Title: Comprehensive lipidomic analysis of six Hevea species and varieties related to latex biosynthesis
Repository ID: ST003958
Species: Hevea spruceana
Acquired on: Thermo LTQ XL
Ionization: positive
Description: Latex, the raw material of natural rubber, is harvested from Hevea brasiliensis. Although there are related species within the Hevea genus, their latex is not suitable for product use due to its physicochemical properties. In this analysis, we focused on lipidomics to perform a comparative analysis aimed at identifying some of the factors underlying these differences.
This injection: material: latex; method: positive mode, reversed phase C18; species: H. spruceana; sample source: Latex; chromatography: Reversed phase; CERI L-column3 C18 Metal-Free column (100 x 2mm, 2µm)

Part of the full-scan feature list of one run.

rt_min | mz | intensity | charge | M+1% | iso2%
0.26 | 219.2 | 2.4e3 | - | - | -
0.29 | 341.1 | 4.2e3 | - | - | -
0.30 | 503.1 | 2.9e3 | - | - | -
0.37 | 429.1 | 5.0e3 | - | - | -
0.38 | 503.1 | 2.9e3 | - | - | -
0.40 | 359.0 | 4.5e3 | - | - | -
0.40 | 239.1 | 1.9e3 | - | - | -
0.41 | 221.1 | 4.3e3 | - | - | -
0.46 | 341.1 | 4.7e3 | - | - | -
0.48 | 382.0 | 2.0e3 | - | - | -
0.48 | 219.2 | 1.7e3 | - | - | -
0.53 | 225.0 | 1.9e3 | - | - | -
0.60 | 209.1 | 2.4e3 | - | - | -
0.62 | 341.1 | 3.7e3 | - | - | -
0.62 | 223.1 | 2.6e3 | - | - | -
0.69 | 341.1 | 3.6e3 | - | - | -
0.69 | 281.1 | 2.1e3 | - | - | -
0.72 | 221.1 | 4.4e3 | - | - | -
0.75 | 1181.1 | 2.6e3 | - | - | -
0.77 | 225.0 | 1.9e3 | - | - | -
0.95 | 223.1 | 2.3e3 | - | - | -
0.96 | 221.1 | 4.5e3 | - | - | -
0.98 | 341.1 | 4.1e3 | - | - | -
1.00 | 281.1 | 2.8e3 | - | - | -
1.01 | 1146.6 | 2.1e3 | - | - | -
1.02 | 341.1 | 4.2e3 | - | - | -
1.04 | 359.0 | 4.6e3 | - | - | -
1.09 | 341.1 | 3.1e3 | - | - | -
1.15 | 499.4 | 6.4e3 | - | - | -
1.15 | 385.3 | 2.6e3 | - | - | -
1.18 | 439.1 | 6.9e3 | - | - | -
1.19 | 629.4 | 3.6e3 | - | - | -
1.21 | 216.1 | 6.7e3 | - | - | -
1.21 | 365.1 | 2.9e3 | - | - | -
1.22 | 293.1 | 4.8e3 | - | - | -
1.22 | 277.1 | 3.9e3 | - | - | -
1.22 | 223.1 | 3.0e3 | - | - | -
1.23 | 341.1 | 3.2e3 | - | - | -
1.23 | 613.4 | 2.1e3 | - | - | -
1.27 | 385.3 | 3.8e3 | - | - | -
1.32 | 298.2 | 5.0e3 | - | - | -
1.32 | 857.5 | 4.7e3 | - | - | -
1.37 | 743.4 | 8.0e3 | - | - | -
1.37 | 613.4 | 7.5e3 | - | - | -
1.37 | 219.1 | 1.8e3 | - | - | -
1.44 | 768.5 | 6.1e3 | - | - | -
1.44 | 202.1 | 3.6e3 | - | - | -
1.50 | 503.3 | 7.0e3 | - | - | -
1.50 | 467.3 | 5.2e3 | - | - | -
1.58 | 281.1 | 2.4e3 | - | - | -
1.61 | 382.0 | 2.5e3 | - | - | -
1.66 | 341.1 | 3.6e3 | - | - | -
1.68 | 359.0 | 3.1e3 | - | - | -
1.71 | 786.5 | 3.5e3 | - | - | -
1.72 | 356.1 | 2.3e3 | - | - | -
1.73 | 698.4 | 2.7e3 | - | - | -
1.75 | 517.3 | 2.6e3 | - | - | -
1.76 | 429.1 | 4.8e3 | - | - | -
1.79 | 281.1 | 2.4e3 | - | - | -
1.80 | 755.5 | 4.3e3 | - | - | -
1.81 | 598.4 | 2.6e3 | - | - | -
1.82 | 416.0 | 2.0e3 | - | - | -
1.83 | 299.1 | 5.3e3 | - | - | -
1.83 | 1106.7 | 3.6e3 | - | - | -
1.93 | 359.0 | 3.9e3 | - | - | -
2.02 | 1305.8 | 2.0e3 | - | - | -
2.05 | 219.1 | 2.7e3 | - | - | -
2.05 | 223.1 | 2.0e3 | - | - | -
2.09 | 341.1 | 4.0e3 | - | - | -
2.12 | 851.5 | 5.6e3 | - | - | -
2.13 | 355.1 | 9.8e3 | - | - | -
2.22 | 1181.1 | 1.9e3 | - | - | -
2.31 | 1146.6 | 2.7e3 | - | - | -
2.31 | 223.0 | 2.6e3 | - | - | -
2.32 | 882.6 | 2.3e3 | - | - | -
2.35 | 415.2 | 4.1e3 | - | - | -
2.36 | 221.1 | 4.5e3 | - | - | -
2.36 | 223.1 | 2.6e3 | - | - | -
2.40 | 1181.1 | 2.2e3 | - | - | -
2.43 | 429.1 | 4.7e3 | - | - | -
2.46 | 503.1 | 7.1e3 | - | - | -
2.47 | 299.1 | 5.6e3 | - | - | -
2.47 | 341.1 | 4.1e3 | - | - | -
2.50 | 503.1 | 6.2e3 | - | - | -
2.50 | 221.1 | 5.5e3 | - | - | -
2.50 | 219.2 | 2.1e3 | - | - | -
2.52 | 216.2 | 1.8e3 | - | - | -
2.53 | 581.4 | 5.1e3 | - | - | -
2.53 | 202.0 | 1.9e3 | - | - | -
2.56 | 617.4 | 9.4e3 | 1 | 42 | -
2.56 | 485.3 | 2.3e3 | - | - | -
2.57 | 996.6 | 1.9e3 | - | - | -
2.64 | 416.1 | 2.0e3 | - | - | -
2.65 | 359.0 | 4.9e3 | - | - | -
2.68 | 341.1 | 3.2e3 | - | - | -
2.70 | 281.1 | 6.9e3 | - | - | -
2.70 | 282.1 | 2.4e3 | - | - | -
2.71 | 225.0 | 1.5e3 | - | - | -
2.85 | 460.3 | 9.3e3 | - | - | -
2.85 | 263.1 | 7.9e3 | - | - | -
2.85 | 207.1 | 5.0e3 | - | - | -
3.07 | 503.1 | 3.8e3 | - | - | -
3.16 | 299.1 | 5.6e3 | - | - | -
3.16 | 282.2 | 2.3e3 | - | - | -
3.28 | 341.1 | 3.9e3 | - | - | -
3.57 | 503.1 | 2.3e3 | - | - | -
3.64 | 429.1 | 4.2e3 | - | - | -
3.67 | 223.1 | 2.4e3 | - | - | -
3.71 | 415.2 | 8.7e3 | - | - | -
3.71 | 281.1 | 5.0e3 | - | - | -
3.73 | 341.1 | 4.3e3 | - | - | -
3.74 | 429.1 | 5.0e3 | - | - | -
3.74 | 203.1 | 2.0e3 | - | - | -
3.75 | 438.2 | 3.6e3 | - | - | -
3.83 | 415.2 | 8.1e3 | - | - | -
3.83 | 237.8 | 1.2e3 | - | - | -
3.84 | 299.1 | 5.4e3 | - | - | -
3.84 | 221.1 | 4.9e3 | - | - | -
3.98 | 415.2 | 4.5e3 | - | - | -
3.98 | 503.1 | 2.4e3 | - | - | -
3.98 | 1305.6 | 2.4e3 | - | - | -
3.99 | 341.1 | 3.9e3 | - | - | -
4.06 | 341.1 | 2.9e3 | - | - | -
4.10 | 359.0 | 5.1e3 | - | - | -
4.12 | 221.1 | 4.4e3 | - | - | -
4.21 | 225.1 | 2.4e3 | - | - | -
4.21 | 219.2 | 2.3e3 | - | - | -
4.22 | 341.1 | 3.5e3 | - | - | -
4.25 | 382.0 | 1.7e3 | - | - | -
4.26 | 503.1 | 2.6e3 | - | - | -
4.32 | 341.1 | 4.0e3 | - | - | -
4.40 | 223.1 | 2.3e3 | - | - | -
4.54 | 209.0 | 1.6e3 | - | - | -
4.57 | 219.2 | 2.0e3 | - | - | -
4.61 | 355.1 | 8.1e3 | - | - | -
4.61 | 299.1 | 5.1e3 | - | - | -
4.61 | 401.1 | 1.8e3 | - | - | -
4.62 | 341.1 | 4.0e3 | - | - | -
4.69 | 1146.6 | 2.9e3 | - | - | -
4.72 | 223.1 | 1.9e3 | - | - | -
4.81 | 281.1 | 3.0e3 | - | - | -
4.86 | 225.0 | 2.2e3 | - | - | -
4.87 | 415.0 | 6.4e3 | - | - | -
4.87 | 503.1 | 3.2e3 | - | - | -
4.87 | 223.1 | 2.7e3 | - | - | -
4.92 | 341.1 | 3.5e3 | - | - | -
5.00 | 359.0 | 4.1e3 | - | - | -
5.01 | 429.1 | 4.6e3 | - | - | -
5.14 | 341.1 | 3.8e3 | - | - | -
5.17 | 221.1 | 5.1e3 | - | - | -
5.20 | 359.0 | 4.1e3 | - | - | -
5.25 | 503.1 | 4.0e3 | - | - | -
5.25 | 341.1 | 3.2e3 | - | - | -
5.28 | 223.1 | 2.8e3 | - | - | -
5.29 | 281.1 | 2.4e3 | - | - | -
5.36 | 219.1 | 1.7e3 | - | - | -
5.38 | 341.1 | 3.0e3 | - | - | -
5.42 | 225.0 | 2.0e3 | - | - | -
5.43 | 209.2 | 1.2e3 | - | - | -
5.46 | 1146.6 | 2.7e3 | - | - | -
5.49 | 359.0 | 4.2e3 | - | - | -
5.58 | 299.1 | 5.9e3 | - | - | -
5.60 | 341.1 | 3.4e3 | - | - | -
5.61 | 281.1 | 2.5e3 | - | - | -
5.69 | 341.1 | 2.6e3 | - | - | -
5.71 | 1146.6 | 2.3e3 | - | - | -
5.72 | 341.1 | 3.5e3 | - | - | -
5.74 | 1181.1 | 2.4e3 | - | - | -
5.78 | 223.0 | 3.1e3 | - | - | -
5.79 | 355.1 | 8.4e3 | - | - | -
5.83 | 299.1 | 5.0e3 | - | - | -
5.91 | 1305.8 | 2.2e3 | - | - | -
5.93 | 341.1 | 3.5e3 | - | - | -
5.95 | 299.1 | 4.4e3 | - | - | -
6.04 | 223.0 | 2.4e3 | - | - | -
6.10 | 203.1 | 2.7e3 | - | - | -
6.19 | 225.0 | 1.7e3 | - | - | -
6.25 | 299.1 | 5.2e3 | - | - | -
6.26 | 341.1 | 3.1e3 | - | - | -
6.32 | 341.1 | 3.3e3 | - | - | -
6.35 | 281.1 | 2.4e3 | - | - | -
6.36 | 429.1 | 5.0e3 | - | - | -
6.39 | 225.1 | 2.4e3 | - | - | -
6.41 | 503.1 | 4.8e3 | - | - | -
6.43 | 415.0 | 7.6e3 | - | - | -
6.45 | 401.1 | 2.0e3 | - | - | -
6.46 | 281.1 | 2.6e3 | - | - | -
6.49 | 429.1 | 4.1e3 | - | - | -
6.49 | 341.1 | 3.8e3 | - | - | -
6.49 | 583.2 | 3.0e3 | - | - | -
6.49 | 504.1 | 2.4e3 | - | - | -
6.52 | 1129.9 | 5.6e3 | - | - | -
6.56 | 341.1 | 2.6e3 | - | - | -
6.56 | 219.2 | 2.1e3 | - | - | -
6.58 | 221.1 | 5.0e3 | - | - | -
6.61 | 1146.6 | 2.6e3 | - | - | -
6.62 | 503.1 | 6.2e3 | - | - | -
6.64 | 341.1 | 3.6e3 | - | - | -
6.67 | 1163.7 | 1.9e3 | - | - | -
6.69 | 221.1 | 4.3e3 | - | - | -
6.70 | 429.1 | 4.7e3 | - | - | -
6.77 | 415.0 | 5.9e3 | - | - | -
6.79 | 341.1 | 4.2e3 | - | - | -
6.81 | 281.1 | 2.1e3 | - | - | -
6.83 | 504.1 | 2.4e3 | - | - | -
6.84 | 359.0 | 3.9e3 | - | - | -
6.85 | 382.0 | 2.0e3 | - | - | -
6.88 | 359.0 | 5.1e3 | - | - | -
6.88 | 341.1 | 3.9e3 | - | - | -
6.88 | 519.1 | 2.3e3 | - | - | -
6.95 | 504.2 | 2.3e3 | - | - | -
6.95 | 223.1 | 2.1e3 | - | - | -
6.96 | 1129.9 | 5.5e3 | - | - | -
6.97 | 341.1 | 4.4e3 | - | - | -
7.07 | 1146.6 | 2.8e3 | - | - | -
7.12 | 595.2 | 2.4e3 | - | - | -
7.14 | 281.1 | 5.4e3 | - | - | -
7.19 | 355.1 | 8.6e3 | - | - | -
7.19 | 519.2 | 2.8e3 | - | - | -
7.21 | 281.1 | 2.5e3 | - | - | -
7.22 | 504.1 | 2.0e3 | - | - | -
7.24 | 203.2 | 1.8e3 | - | - | -
7.27 | 219.1 | 2.6e3 | - | - | -
7.29 | 583.2 | 4.0e3 | - | - | -
7.31 | 382.0 | 2.4e3 | - | - | -
7.32 | 341.1 | 4.7e3 | - | - | -
7.34 | 503.1 | 6.9e3 | - | - | -
7.36 | 223.1 | 3.1e3 | - | - | -
7.36 | 1146.6 | 2.5e3 | - | - | -
7.40 | 221.1 | 5.3e3 | - | - | -
7.40 | 209.1 | 1.6e3 | - | - | -
7.42 | 595.2 | 2.9e3 | - | - | -
7.49 | 341.1 | 4.4e3 | - | - | -
7.50 | 487.3 | 2.0e3 | - | - | -
7.54 | 584.1 | 1.9e3 | - | - | -
7.55 | 503.1 | 7.5e3 | - | - | -
7.56 | 487.3 | 2.2e3 | - | - | -
7.64 | 401.1 | 2.0e3 | - | - | -
7.66 | 341.1 | 4.7e3 | - | - | -
7.67 | 221.1 | 3.9e3 | - | - | -
7.67 | 223.1 | 2.9e3 | - | - | -
7.67 | 219.2 | 2.6e3 | - | - | -
7.68 | 415.1 | 4.7e3 | - | - | -
7.71 | 1129.9 | 5.4e3 | - | - | -
7.71 | 341.1 | 4.3e3 | - | - | -
7.75 | 299.1 | 5.5e3 | - | - | -
7.76 | 203.1 | 2.4e3 | - | - | -
7.77 | 583.2 | 4.0e3 | - | - | -
7.78 | 1181.1 | 2.3e3 | - | - | -
7.80 | 790.4 | 3.6e3 | - | - | -
7.81 | 1146.6 | 2.6e3 | - | - | -
7.82 | 532.4 | 3.1e3 | - | - | -
7.83 | 341.1 | 4.1e3 | - | - | -
7.85 | 281.1 | 2.7e3 | - | - | -
7.86 | 221.1 | 4.4e3 | - | - | -
7.86 | 225.1 | 3.4e3 | - | - | -
7.91 | 415.0 | 5.2e3 | - | - | -
7.92 | 504.1 | 2.3e3 | - | - | -
7.93 | 219.2 | 3.0e3 | - | - | -
7.96 | 429.1 | 5.0e3 | - | - | -
7.96 | 223.9 | 1.4e3 | - | - | -
8.00 | 355.1 | 8.5e3 | - | - | -
8.05 | 341.1 | 4.5e3 | - | - | -
8.05 | 401.1 | 2.2e3 | - | - | -
8.07 | 299.1 | 6.1e3 | - | - | -
8.07 | 223.1 | 3.2e3 | - | - | -
8.09 | 596.2 | 3.3e3 | - | - | -
8.10 | 359.0 | 4.9e3 | - | - | -
8.10 | 487.3 | 3.4e3 | - | - | -
8.12 | 281.1 | 4.3e3 | - | - | -
8.13 | 519.1 | 4.0e3 | - | - | -
8.17 | 503.1 | 8.4e3 | - | - | -
8.17 | 532.3 | 3.6e3 | - | - | -
8.18 | 221.1 | 3.6e3 | - | - | -
8.18 | 791.4 | 2.7e3 | - | - | -
8.21 | 341.1 | 3.7e3 | - | - | -
8.23 | 356.1 | 1.9e3 | - | - | -
8.24 | 595.2 | 7.7e3 | - | - | -
8.25 | 1106.7 | 3.6e3 | - | - | -
8.26 | 762.3 | 3.3e3 | - | - | -
8.27 | 519.1 | 3.9e3 | - | - | -
8.27 | 783.3 | 1.8e3 | - | - | -
8.27 | 416.0 | 1.8e3 | - | - | -
8.30 | 596.2 | 2.7e3 | - | - | -
8.32 | 341.1 | 4.9e3 | - | - | -
8.32 | 745.3 | 2.4e3 | - | - | -
8.32 | 225.0 | 2.1e3 | - | - | -
8.36 | 583.1 | 2.9e3 | - | - | -
8.36 | 209.1 | 2.4e3 | - | - | -
8.38 | 791.4 | 3.0e3 | - | - | -
8.39 | 504.1 | 2.3e3 | - | - | -
8.42 | 596.2 | 2.8e3 | - | - | -
8.42 | 1163.7 | 2.0e3 | - | - | -
8.46 | 225.0 | 2.4e3 | - | - | -
8.47 | 401.1 | 2.1e3 | - | - | -
8.48 | 341.1 | 5.4e3 | - | - | -
8.49 | 583.2 | 3.3e3 | - | - | -
8.53 | 299.1 | 6.1e3 | - | - | -
8.55 | 223.1 | 4.1e3 | - | - | -
8.56 | 221.1 | 4.8e3 | - | - | -
8.56 | 762.3 | 3.7e3 | - | - | -
8.59 | 1106.7 | 3.2e3 | - | - | -
8.59 | 504.1 | 2.8e3 | - | - | -
8.59 | 415.1 | 2.6e3 | - | - | -
8.60 | 219.2 | 2.2e3 | - | - | -
8.60 | 203.1 | 1.8e3 | - | - | -
8.62 | 341.1 | 3.7e3 | - | - | -
8.62 | 639.2 | 2.8e3 | - | - | -
8.62 | 533.4 | 2.6e3 | - | - | -
8.73 | 567.3 | 2.0e3 | - | - | -
8.74 | 551.4 | 9.5e3 | - | - | -
8.74 | 621.2 | 2.5e3 | - | - | -
8.76 | 221.1 | 3.9e3 | - | - | -
8.76 | 219.1 | 2.1e3 | - | - | -
8.77 | 583.2 | 2.6e3 | - | - | -
8.78 | 503.1 | 7.3e3 | - | - | -
8.80 | 1303.3 | 1.9e3 | - | - | -
8.81 | 763.3 | 2.5e3 | - | - | -
8.84 | 221.1 | 3.4e3 | - | - | -
8.88 | 225.0 | 2.6e3 | - | - | -
8.94 | 219.2 | 2.5e3 | - | - | -
8.94 | 200.8 | 1.3e3 | - | - | -
8.95 | 595.2 | 8.3e3 | - | - | -
8.95 | 341.1 | 6.3e3 | - | - | -
8.95 | 621.2 | 3.8e3 | - | - | -
8.96 | 763.3 | 2.5e3 | - | - | -
8.96 | 1146.6 | 2.4e3 | - | - | -
9.00 | 790.4 | 7.4e3 | 1 | 60 | -
9.00 | 533.4 | 2.4e3 | - | - | -
9.00 | 597.3 | 2.2e3 | - | - | -
9.00 | 203.2 | 2.0e3 | - | - | -
9.01 | 504.2 | 2.9e3 | - | - | -
9.01 | 331.2 | 2.2e3 | - | - | -
9.02 | 359.0 | 4.7e3 | - | - | -
9.05 | 223.0 | 3.4e3 | - | - | -
9.05 | 209.0 | 2.2e3 | - | - | -
9.08 | 299.1 | 4.9e3 | - | - | -
9.15 | 346.3 | 7.4e3 | - | - | -
9.15 | 492.3 | 6.0e3 | - | - | -
9.15 | 649.3 | 5.8e3 | - | - | -
9.15 | 557.3 | 5.1e3 | - | - | -
9.15 | 550.4 | 2.9e3 | - | - | -
9.22 | 571.4 | 7.2e3 | - | - | -
9.22 | 258.1 | 3.8e3 | - | - | -
9.23 | 487.3 | 6.1e3 | - | - | -
9.23 | 596.2 | 3.1e3 | - | - | -
9.26 | 1129.9 | 5.6e3 | - | - | -
9.29 | 762.3 | 4.0e3 | 1 | 51 | -
9.29 | 219.1 | 2.8e3 | - | - | -
9.33 | 497.2 | 4.2e3 | - | - | -
9.33 | 1032.5 | 2.4e3 | - | - | -
9.36 | 401.1 | 2.6e3 | - | - | -
9.39 | 790.4 | 7.9e3 | 1 | 47 | -
9.39 | 429.1 | 4.6e3 | - | - | -
9.41 | 547.4 | 2.3e3 | - | - | -
9.42 | 745.3 | 5.5e3 | - | - | -
9.42 | 203.1 | 1.8e3 | - | - | -
9.43 | 359.0 | 4.6e3 | - | - | -
9.43 | 1031.5 | 3.5e3 | - | - | -
9.45 | 431.2 | 3.0e3 | - | - | -
9.49 | 1146.6 | 2.2e3 | - | - | -
9.50 | 281.1 | 3.0e3 | - | - | -
9.52 | 1031.5 | 3.0e3 | - | - | -
9.53 | 223.1 | 5.0e3 | - | - | -
9.53 | 359.0 | 4.9e3 | - | - | -
9.53 | 341.1 | 4.1e3 | - | - | -
9.53 | 415.1 | 3.0e3 | - | - | -
9.53 | 488.3 | 2.7e3 | - | - | -
9.71 | 331.2 | 3.0e3 | - | - | -
9.74 | 639.2 | 6.5e3 | - | - | -
9.74 | 547.3 | 2.3e3 | - | - | -
9.74 | 259.0 | 1.5e3 | - | - | -
9.76 | 439.3 | 7.9e3 | - | - | -
9.76 | 265.3 | 4.9e3 | - | - | -
9.76 | 533.4 | 3.4e3 | - | - | -
9.76 | 415.1 | 3.2e3 | - | - | -
9.76 | 339.3 | 2.4e3 | - | - | -
9.77 | 221.1 | 3.6e3 | - | - | -
9.77 | 767.3 | 2.4e3 | - | - | -
9.78 | 487.3 | 8.1e3 | - | - | -
9.78 | 431.2 | 3.2e3 | - | - | -
9.82 | 283.3 | 5.7e3 | - | - | -
9.87 | 640.2 | 2.7e3 | - | - | -
9.92 | 349.2 | 2.6e3 | - | - | -
9.92 | 225.0 | 2.4e3 | - | - | -
9.92 | 401.1 | 2.3e3 | - | - | -
9.95 | 311.3 | 4.9e3 | - | - | -
10.02 | 341.1 | 6.5e3 | - | - | -
10.03 | 1297.6 | 3.5e3 | - | - | -
10.03 | 1146.6 | 2.8e3 | - | - | -
10.05 | 1038.5 | 9.4e3 | - | - | -
10.05 | 331.2 | 3.3e3 | - | - | -
10.06 | 1129.9 | 5.5e3 | - | - | -
10.06 | 209.1 | 2.8e3 | - | - | -
10.07 | 993.4 | 5.3e3 | - | - | -
10.09 | 1039.5 | 6.5e3 | - | - | -
10.09 | 497.2 | 4.2e3 | - | - | -
10.09 | 1015.4 | 2.7e3 | - | - | -
10.11 | 401.1 | 3.1e3 | - | - | -
10.14 | 503.1 | 5.6e3 | 1 | 39 | -
